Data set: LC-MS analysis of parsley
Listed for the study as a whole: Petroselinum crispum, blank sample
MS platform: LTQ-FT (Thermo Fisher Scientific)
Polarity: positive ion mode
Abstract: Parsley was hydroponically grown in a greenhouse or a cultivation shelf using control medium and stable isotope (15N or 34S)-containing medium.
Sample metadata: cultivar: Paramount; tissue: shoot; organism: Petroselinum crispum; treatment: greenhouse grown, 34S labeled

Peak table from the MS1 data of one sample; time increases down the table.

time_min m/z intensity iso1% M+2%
9.66 265.0155 2.0e5 - -
9.75 581.5717 1.3e5 - -
9.75 526.1873 1.2e5 - -
9.75 649.9900 1.2e5 - -
9.90 257.9770 1.6e5 20 -
9.90 526.1733 1.5e5 - -
9.90 581.5603 1.4e5 - -
9.90 613.8610 1.2e5 - -
9.93 213.0176 1.5e5 - -
9.93 649.9681 1.3e5 - -
9.93 581.5517 1.2e5 - -
9.97 280.9929 2.8e5 14 17
9.97 526.1649 1.3e5 - -
10.00 213.0182 1.6e5 9 -
10.00 649.9805 1.3e5 - -
10.00 526.1784 1.2e5 - -
10.00 581.5689 1.2e5 - -
10.06 526.1930 1.2e5 - -
10.81 458.7698 3.4e5 - -
10.81 542.7313 3.3e5 6 52
10.81 626.6927 2.6e5 23 62
10.81 710.6540 1.9e5 26 63
10.81 460.7681 1.3e5 6 15
10.81 794.6156 1.3e5 30 80
10.94 550.6839 1.4e5 15 47
10.97 382.7607 1.3e5 - -
10.97 298.7995 1.2e5 - -
11.00 466.7221 1.3e5 - -
11.03 634.6456 1.4e5 - -
11.21 206.8856 2.1e5 - -
11.40 206.8859 2.3e5 - -
11.43 290.8471 9.1e5 3 24
11.43 542.7314 7.5e5 5 45
11.43 710.6542 4.1e5 - -
11.43 712.6524 2.9e5 9 23
11.46 458.7698 8.0e5 4 41
11.46 374.8084 7.9e5 4 32
11.46 626.6928 6.1e5 15 59
11.46 794.6158 2.8e5 - -
11.46 878.5774 2.1e5 30 87
11.46 796.6142 2.1e5 14 29
11.46 964.5374 1.2e5 17 36
11.51 616.6645 1.2e5 - -
11.51 618.6621 1.1e5 - -
11.57 302.9879 1.5e5 8 17
11.69 381.0791 1.8e5 18 -
11.72 331.1012 1.3e5 - -
11.78 330.1422 1.2e5 - -
11.81 147.0759 3.8e5 - -
11.85 293.1452 2.5e6 9 2
11.85 585.2830 3.6e5 45 -
11.91 147.0764 1.8e5 - -
11.91 526.1802 1.4e5 - -
11.91 581.5646 1.3e5 - -
11.91 649.9839 1.3e5 - -
11.95 489.1921 4.4e5 20 -
11.98 258.1097 1.3e5 - -
12.01 651.2440 1.6e5 26 -
12.04 148.0599 2.2e5 7 -
12.04 258.1099 2.1e5 10 -
12.07 490.1758 3.9e5 19 4
12.07 652.2280 2.3e5 21 -
12.10 492.1915 3.7e5 20 4
12.10 148.0602 2.3e5 6 -
12.10 148.0605 1.3e5 11 -
12.18 330.1391 1.8e5 10 -
12.18 183.0856 1.7e5 - -
12.18 221.0420 1.2e5 10 -
12.27 183.0855 6.5e5 - -
12.34 345.1386 2.2e5 19 -
12.37 365.1648 8.1e5 13 2
12.37 183.0858 6.7e5 8 2
12.40 183.0863 6.7e5 9 2
12.40 221.0420 1.6e5 - -
12.44 383.0946 3.5e5 13 -
12.44 345.1388 2.8e5 15 -
12.44 689.2699 1.9e5 28 7
12.44 727.2255 1.3e5 25 -
12.47 362.1653 1.7e5 17 -
12.50 525.2021 3.1e5 - -
12.50 652.2286 1.8e5 29 -
12.54 507.1915 1.3e5 20 -
12.57 325.1126 5.5e5 - -
12.57 543.1316 5.4e5 19 8
12.57 685.2388 5.0e5 24 6
12.57 522.2024 3.6e5 22 3
12.57 667.2286 2.3e5 26 -
12.57 1047.3004 2.0e5 39 11
12.60 687.2543 4.5e5 25 -
12.60 887.2633 1.6e5 37 -
12.60 885.2470 1.4e5 35 -
12.60 360.1498 1.3e5 10 -
12.60 353.0841 1.2e5 - -
12.66 657.2441 1.7e5 25 -
12.69 353.0841 1.5e5 11 -
12.75 183.0863 1.7e5 8 -
12.94 255.0975 1.3e5 11 -
12.99 286.0919 1.5e6 10 1
12.99 685.2393 1.5e5 - -
13.05 487.1656 3.2e5 20 2
